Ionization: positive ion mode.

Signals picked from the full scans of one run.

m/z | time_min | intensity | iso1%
548.527 | 15.73 | 4.4e1 | -
522.509 | 15.73 | 4.1e1 | -
158.965 | 15.73 | 3.0e1 | -
652.678 | 15.73 | 2.3e1 | -
688.670 | 15.73 | 2.2e1 | -
684.643 | 15.73 | 2.2e1 | -
841.531 | 15.73 | 1.8e1 | -
571.501 | 15.73 | 1.2e1 | -
554.569 | 15.74 | 5.0e1 | -
618.609 | 15.74 | 4.2e1 | -
596.618 | 15.74 | 3.9e1 | -
560.525 | 15.74 | 3.7e1 | -
758.586 | 15.74 | 2.8e1 | -
651.673 | 15.74 | 2.2e1 | -
140.967 | 15.74 | 2.1e1 | -
590.566 | 15.75 | 5.4e1 | -
579.581 | 15.75 | 3.3e1 | -
537.526 | 15.75 | 2.5e1 | -
617.582 | 15.75 | 2.4e1 | -
138.984 | 15.75 | 2.4e1 | -
692.724 | 15.75 | 1.2e1 | -
429.314 | 15.75 | 1.8e1 | -
609.618 | 15.76 | 3.5e1 | -
664.666 | 15.76 | 3.1e1 | -
563.544 | 15.76 | 2.7e1 | -
635.631 | 15.76 | 2.1e1 | -
572.523 | 15.76 | 1.9e1 | -
584.519 | 15.76 | 1.8e1 | -
542.583 | 15.76 | 1.4e1 | -
636.648 | 15.77 | 4.2e1 | -
593.587 | 15.77 | 3.4e1 | -
539.540 | 15.77 | 3.0e1 | -
637.645 | 15.77 | 2.9e1 | -
589.561 | 15.77 | 2.3e1 | -
286.910 | 15.77 | 1.7e1 | -
506.467 | 15.77 | 1.5e1 | -
682.620 | 15.77 | 1.3e1 | -
534.509 | 15.78 | 4.4e1 | -
574.544 | 15.78 | 3.6e1 | -
660.641 | 15.78 | 3.4e1 | -
607.606 | 15.78 | 2.7e1 | -
245.888 | 15.78 | 2.2e1 | -
677.692 | 15.78 | 2.0e1 | -
399.311 | 15.78 | 1.9e1 | -
526.447 | 15.78 | 1.1e1 | -
604.583 | 15.79 | 4.8e1 | -
937.607 | 15.79 | 3.6e1 | 69
633.617 | 15.79 | 3.0e1 | -
546.503 | 15.79 | 2.6e1 | -
555.572 | 15.79 | 2.2e1 | -
468.400 | 15.79 | 1.5e1 | -
582.600 | 15.80 | 4.4e1 | 46
520.492 | 15.80 | 3.2e1 | -
508.484 | 15.80 | 3.2e1 | -
642.613 | 15.80 | 2.6e1 | -
507.463 | 15.80 | 2.1e1 | -
970.618 | 15.80 | 1.5e1 | -
512.519 | 15.80 | 3.7e1 | -
354.196 | 15.80 | 3.3e1 | -
715.198 | 15.80 | 1.9e1 | -
666.683 | 15.80 | 1.8e1 | -
747.563 | 15.80 | 1.4e1 | -
531.485 | 15.80 | 1.4e1 | -
393.224 | 15.81 | 5.4e1 | -
624.640 | 15.81 | 4.6e1 | -
510.505 | 15.81 | 4.3e1 | -
656.609 | 15.81 | 2.8e1 | -
651.661 | 15.81 | 2.0e1 | -
640.589 | 15.81 | 1.8e1 | -
763.497 | 15.81 | 1.1e1 | -
591.574 | 15.82 | 3.3e1 | -
357.262 | 15.82 | 2.8e1 | -
498.511 | 15.82 | 2.7e1 | -
928.255 | 15.82 | 2.0e1 | -
698.643 | 15.82 | 1.9e1 | -
486.513 | 15.82 | 1.7e1 | -
114.018 | 15.82 | 1.4e1 | -
452.402 | 15.82 | 1.1e1 | -
562.536 | 15.83 | 5.1e1 | -
648.648 | 15.83 | 4.8e1 | 53
145.961 | 15.83 | 3.2e1 | -
482.466 | 15.83 | 2.5e1 | -
631.611 | 15.83 | 1.9e1 | -
521.498 | 15.83 | 1.5e1 | -
341.931 | 15.83 | 1.5e1 | -
571.491 | 15.83 | 1.5e1 | -
701.685 | 15.83 | 1.2e1 | -
596.618 | 15.84 | 4.7e1 | -
581.583 | 15.84 | 3.1e1 | -
569.593 | 15.84 | 2.6e1 | -
605.579 | 15.84 | 2.5e1 | -
399.325 | 15.84 | 1.7e1 | -
554.574 | 15.85 | 4.7e1 | -
650.670 | 15.85 | 4.1e1 | -
782.576 | 15.85 | 3.9e1 | -
595.601 | 15.85 | 3.4e1 | -
528.556 | 15.85 | 2.6e1 | -
672.648 | 15.85 | 2.6e1 | -
532.493 | 15.85 | 2.3e1 | -
484.394 | 15.85 | 1.6e1 | -
142.965 | 15.85 | 1.2e1 | -
576.553 | 15.86 | 5.4e1 | -
522.505 | 15.86 | 4.6e1 | -
551.542 | 15.86 | 3.9e1 | -
630.614 | 15.86 | 3.4e1 | -
619.606 | 15.86 | 3.1e1 | -
674.662 | 15.86 | 2.6e1 | -
549.537 | 15.86 | 2.5e1 | -
643.617 | 15.86 | 2.0e1 | -
158.964 | 15.86 | 2.0e1 | -
141.989 | 15.86 | 4.2e1 | -
584.607 | 15.86 | 2.6e1 | -
704.702 | 15.86 | 2.3e1 | -
620.620 | 15.87 | 5.6e1 | -
512.523 | 15.87 | 4.2e1 | -
586.528 | 15.87 | 3.0e1 | -
696.663 | 15.87 | 1.4e1 | -
415.301 | 15.87 | 1.3e1 | -
627.568 | 15.87 | 1.2e1 | -
650.658 | 15.88 | 3.6e1 | -
504.454 | 15.88 | 1.9e1 | -
712.474 | 15.88 | 1.3e1 | -
109.521 | 15.88 | 1.2e1 | -
581.592 | 15.89 | 3.1e1 | -
676.684 | 15.89 | 3.0e1 | -
384.358 | 15.89 | 2.9e1 | -
663.476 | 15.89 | 1.9e1 | -
140.962 | 15.89 | 1.8e1 | -
470.477 | 15.89 | 1.5e1 | -
714.685 | 15.89 | 1.5e1 | -
217.106 | 15.89 | 1.3e1 | -
666.672 | 15.90 | 3.1e1 | -
607.607 | 15.90 | 2.8e1 | -
182.194 | 15.90 | 2.4e1 | -
661.660 | 15.90 | 2.0e1 | -
545.486 | 15.90 | 1.7e1 | -
562.546 | 15.91 | 4.7e1 | -
622.639 | 15.91 | 4.3e1 | -
633.623 | 15.91 | 3.0e1 | -
690.696 | 15.91 | 2.7e1 | -
647.639 | 15.91 | 2.3e1 | -
561.516 | 15.91 | 2.0e1 | -
371.286 | 15.91 | 1.6e1 | -
163.995 | 15.91 | 1.4e1 | -
538.535 | 15.91 | 5.1e1 | -
536.526 | 15.91 | 4.6e1 | -
628.583 | 15.91 | 3.6e1 | -
656.624 | 15.91 | 3.1e1 | -
496.489 | 15.91 | 3.0e1 | -
546.508 | 15.91 | 2.8e1 | -
397.210 | 15.91 | 1.7e1 | -
557.483 | 15.91 | 1.5e1 | -
681.712 | 15.91 | 1.2e1 | -
565.564 | 15.92 | 3.9e1 | -
542.584 | 15.92 | 2.0e1 | -
712.679 | 15.92 | 1.8e1 | -
670.630 | 15.92 | 1.8e1 | -
115.966 | 15.92 | 1.6e1 | -
716.721 | 15.92 | 1.4e1 | -
704.723 | 15.92 | 1.4e1 | -
588.556 | 15.93 | 3.8e1 | -
551.532 | 15.93 | 2.9e1 | -
603.566 | 15.93 | 2.3e1 | -
385.302 | 15.93 | 2.0e1 | -
547.510 | 15.93 | 1.9e1 | -
183.972 | 15.93 | 1.1e1 | -
632.621 | 15.94 | 4.8e1 | -
223.992 | 15.94 | 4.2e1 | -
560.527 | 15.94 | 3.2e1 | -
614.573 | 15.94 | 3.2e1 | -
494.469 | 15.94 | 2.3e1 | -
715.207 | 15.94 | 2.1e1 | -
808.561 | 15.94 | 1.8e1 | -
136.024 | 15.94 | 1.8e1 | -
584.623 | 15.94 | 1.8e1 | -
105.957 | 15.94 | 1.5e1 | -
528.419 | 15.94 | 1.4e1 | -
636.654 | 15.95 | 4.3e1 | -
662.667 | 15.95 | 3.7e1 | -
498.501 | 15.95 | 3.2e1 | -
611.470 | 15.95 | 2.9e1 | -
605.589 | 15.95 | 2.9e1 | -
553.563 | 15.95 | 2.5e1 | -
532.486 | 15.95 | 2.3e1 | -
728.707 | 15.95 | 1.4e1 | -
512.515 | 15.96 | 3.6e1 | -
553.556 | 15.96 | 3.4e1 | -
674.655 | 15.96 | 3.2e1 | -
664.682 | 15.96 | 3.1e1 | -
597.622 | 15.96 | 2.4e1 | -
313.243 | 15.96 | 2.1e1 | -
482.470 | 15.96 | 1.9e1 | -
273.171 | 15.96 | 1.2e1 | -
814.534 | 15.97 | 5.1e1 | -
510.510 | 15.97 | 4.6e1 | -
648.655 | 15.97 | 3.8e1 | -
773.533 | 15.97 | 3.0e1 | -
623.637 | 15.97 | 3.0e1 | -
756.575 | 15.97 | 2.7e1 | -
113.968 | 15.97 | 2.3e1 | -
598.541 | 15.97 | 1.8e1 | -
110.521 | 15.97 | 1.3e1 | -
485.379 | 15.97 | 1.1e1 | -
554.571 | 15.97 | 5.6e1 | -
526.541 | 15.97 | 3.6e1 | -
539.541 | 15.97 | 2.2e1 | -
704.687 | 15.97 | 2.1e1 | -
679.687 | 15.97 | 1.9e1 | -
655.583 | 15.97 | 1.3e1 | -
582.593 | 15.98 | 5.3e1 | -
610.635 | 15.98 | 4.6e1 | -
635.648 | 15.98 | 2.3e1 | -
581.582 | 15.99 | 3.5e1 | -
575.541 | 15.99 | 2.8e1 | -
563.542 | 15.99 | 2.8e1 | -
138.982 | 15.99 | 1.3e1 | -
599.414 | 16.00 | 5.5e1 | -
534.511 | 16.00 | 3.2e1 | -
145.956 | 16.00 | 2.8e1 | -
570.596 | 16.00 | 2.2e1 | -
783.562 | 16.00 | 1.4e1 | -
691.697 | 16.00 | 1.2e1 | -
632.621 | 16.01 | 4.4e1 | -
624.654 | 16.01 | 3.5e1 | -
250.185 | 16.01 | 2.8e1 | -
141.993 | 16.01 | 2.7e1 | -
542.570 | 16.01 | 2.5e1 | -
694.691 | 16.01 | 2.4e1 | -
639.667 | 16.01 | 2.0e1 | -
158.966 | 16.01 | 1.9e1 | -
757.551 | 16.01 | 1.7e1 | -
473.363 | 16.01 | 1.4e1 | -
718.733 | 16.01 | 1.3e1 | -
648.641 | 16.02 | 4.5e1 | -
357.268 | 16.02 | 2.8e1 | -
525.526 | 16.02 | 2.8e1 | -
637.646 | 16.02 | 2.7e1 | -
523.503 | 16.02 | 2.5e1 | -
621.635 | 16.02 | 2.2e1 | -
509.493 | 16.02 | 1.6e1 | -
284.915 | 16.02 | 1.5e1 | -
669.626 | 16.02 | 1.4e1 | -
616.585 | 16.02 | 5.3e1 | -
618.602 | 16.02 | 5.1e1 | -
642.604 | 16.02 | 2.7e1 | -
617.596 | 16.02 | 2.4e1 | -
549.529 | 16.02 | 2.3e1 | -
653.670 | 16.02 | 2.2e1 | -
573.519 | 16.02 | 2.0e1 | -
559.500 | 16.02 | 1.7e1 | -
453.795 | 16.02 | 1.6e1 | -
622.634 | 16.03 | 4.8e1 | -
646.630 | 16.03 | 3.8e1 | -
589.553 | 16.03 | 2.7e1 | -
350.280 | 16.03 | 2.4e1 | -
582.604 | 16.04 | 5.0e1 | -
610.624 | 16.04 | 4.1e1 | -
638.670 | 16.04 | 3.2e1 | -
595.604 | 16.04 | 3.0e1 | -
508.498 | 16.04 | 2.9e1 | -
690.690 | 16.04 | 2.6e1 | -
586.541 | 16.04 | 2.3e1 | -
335.290 | 16.04 | 1.3e1 | -
644.606 | 16.05 | 4.5e1 | -
222.151 | 16.05 | 2.7e1 | -
275.289 | 16.05 | 1.3e1 | -
658.641 | 16.06 | 3.0e1 | -
498.509 | 16.06 | 2.6e1 | -
441.335 | 16.06 | 1.7e1 | -
724.684 | 16.06 | 1.2e1 | -
550.533 | 16.07 | 5.2e1 | -
406.332 | 16.07 | 5.1e1 | -
624.641 | 16.07 | 3.7e1 | -
569.582 | 16.07 | 2.8e1 | -
313.238 | 16.07 | 2.3e1 | -
622.641 | 16.08 | 5.1e1 | -
538.544 | 16.08 | 4.8e1 | -
636.654 | 16.08 | 4.6e1 | -
524.523 | 16.08 | 4.4e1 | -
526.532 | 16.08 | 3.7e1 | -
812.507 | 16.08 | 3.4e1 | -
589.565 | 16.08 | 2.7e1 | -
635.633 | 16.08 | 2.5e1 | -
927.271 | 16.08 | 2.0e1 | -
744.745 | 16.08 | 1.8e1 | -
554.563 | 16.08 | 4.7e1 | -
664.671 | 16.08 | 3.4e1 | -
692.712 | 16.08 | 2.2e1 | -
494.476 | 16.08 | 2.2e1 | -
480.457 | 16.08 | 2.0e1 | -
140.962 | 16.08 | 1.7e1 | -
804.549 | 16.08 | 1.6e1 | -
732.748 | 16.08 | 1.5e1 | -
341.929 | 16.08 | 1.2e1 | -
646.640 | 16.09 | 4.7e1 | -
141.988 | 16.09 | 3.0e1 | -
567.569 | 16.09 | 2.7e1 | -
619.442 | 16.09 | 1.1e1 | -
660.659 | 16.10 | 3.9e1 | -
644.618 | 16.10 | 3.2e1 | -
539.533 | 16.10 | 2.9e1 | -
575.532 | 16.10 | 2.6e1 | -
572.525 | 16.10 | 2.2e1 | -
708.752 | 16.10 | 1.4e1 | -
618.595 | 16.11 | 4.5e1 | -
607.607 | 16.11 | 3.1e1 | -
142.994 | 16.11 | 2.1e1 | -
284.304 | 16.11 | 2.0e1 | -
654.602 | 16.11 | 1.7e1 | -
759.594 | 16.11 | 1.4e1 | -
170.104 | 16.11 | 1.3e1 | -
604.585 | 16.12 | 5.4e1 | -
630.602 | 16.12 | 3.9e1 | -
579.580 | 16.12 | 3.7e1 | -
528.558 | 16.12 | 2.0e1 | -
601.554 | 16.12 | 1.9e1 | -
791.540 | 16.12 | 1.4e1 | -
786.579 | 16.12 | 1.3e1 | -
535.512 | 16.13 | 2.1e1 | -
518.481 | 16.13 | 1.6e1 | -
582.597 | 16.13 | 5.2e1 | -
540.557 | 16.13 | 3.7e1 | -
549.524 | 16.13 | 2.6e1 | -
145.960 | 16.13 | 2.3e1 | -
113.017 | 16.13 | 2.1e1 | -
443.338 | 16.13 | 2.0e1 | -
454.440 | 16.13 | 1.5e1 | -
504.463 | 16.13 | 1.3e1 | -
621.613 | 16.14 | 3.4e1 | -
548.524 | 16.14 | 3.3e1 | -
141.002 | 16.14 | 3.1e1 | -
537.531 | 16.14 | 2.7e1 | -
758.573 | 16.14 | 2.4e1 | -
484.385 | 16.14 | 1.6e1 | -
656.603 | 16.15 | 3.4e1 | -
593.588 | 16.15 | 3.4e1 | -
245.885 | 16.15 | 1.9e1 | -
519.471 | 16.15 | 1.5e1 | -
500.524 | 16.15 | 1.5e1 | -
641.576 | 16.15 | 1.2e1 | -
636.653 | 16.16 | 4.8e1 | -
756.573 | 16.16 | 3.1e1 | -
509.493 | 16.16 | 1.7e1 | -
473.359 | 16.16 | 1.7e1 | -
545.473 | 16.16 | 1.6e1 | -
596.621 | 16.17 | 5.3e1 | -
662.666 | 16.17 | 3.9e1 | -
574.536 | 16.17 | 3.7e1 | -
624.650 | 16.17 | 3.6e1 | -
510.506 | 16.17 | 3.5e1 | -
686.659 | 16.17 | 3.0e1 | -
647.621 | 16.17 | 3.0e1 | -
672.648 | 16.17 | 2.6e1 | -
709.472 | 16.17 | 2.3e1 | -
704.706 | 16.17 | 1.7e1 | -
571.485 | 16.17 | 1.4e1 | -
493.453 | 16.17 | 1.2e1 | -
524.523 | 16.18 | 5.1e1 | 53
660.641 | 16.18 | 3.8e1 | -
609.620 | 16.18 | 3.0e1 | -
565.565 | 16.18 | 2.9e1 | -
615.575 | 16.18 | 2.7e1 | -
619.592 | 16.18 | 2.6e1 | -
141.989 | 16.18 | 2.3e1 | -
492.464 | 16.18 | 1.8e1 | -
429.341 | 16.18 | 1.3e1 | -
595.601 | 16.19 | 3.9e1 | -
638.674 | 16.19 | 3.8e1 | -
559.513 | 16.19 | 2.5e1 | -
649.649 | 16.19 | 2.5e1 | -
598.527 | 16.19 | 1.9e1 | -
495.469 | 16.19 | 1.5e1 | -
158.970 | 16.19 | 1.4e1 | -
138.979 | 16.19 | 1.4e1 | -
634.629 | 16.19 | 5.2e1 | -
526.543 | 16.19 | 3.7e1 | -
603.577 | 16.19 | 3.2e1 | -
547.502 | 16.19 | 2.4e1 | -
575.543 | 16.19 | 2.3e1 | -
570.597 | 16.19 | 2.2e1 | -
250.185 | 16.19 | 1.9e1 | -
427.334 | 16.19 | 1.8e1 | -
598.632 | 16.19 | 1.8e1 | -
589.562 | 16.20 | 2.6e1 | -
514.538 | 16.20 | 1.9e1 | -
716.695 | 16.20 | 1.8e1 | -
613.559 | 16.20 | 1.5e1 | -
182.976 | 16.21 | 4.8e1 | -
596.612 | 16.21 | 3.9e1 | -
758.591 | 16.21 | 2.1e1 | -
558.498 | 16.21 | 2.0e1 | -
657.611 | 16.21 | 1.8e1 | -
102.093 | 16.21 | 1.4e1 | -
158.964 | 16.21 | 1.3e1 | -
554.569 | 16.22 | 5.3e1 | -
648.651 | 16.22 | 4.6e1 | -
591.571 | 16.22 | 3.0e1 | -
635.646 | 16.22 | 2.8e1 | -
811.517 | 16.22 | 2.2e1 | -
568.438 | 16.23 | 5.5e1 | -
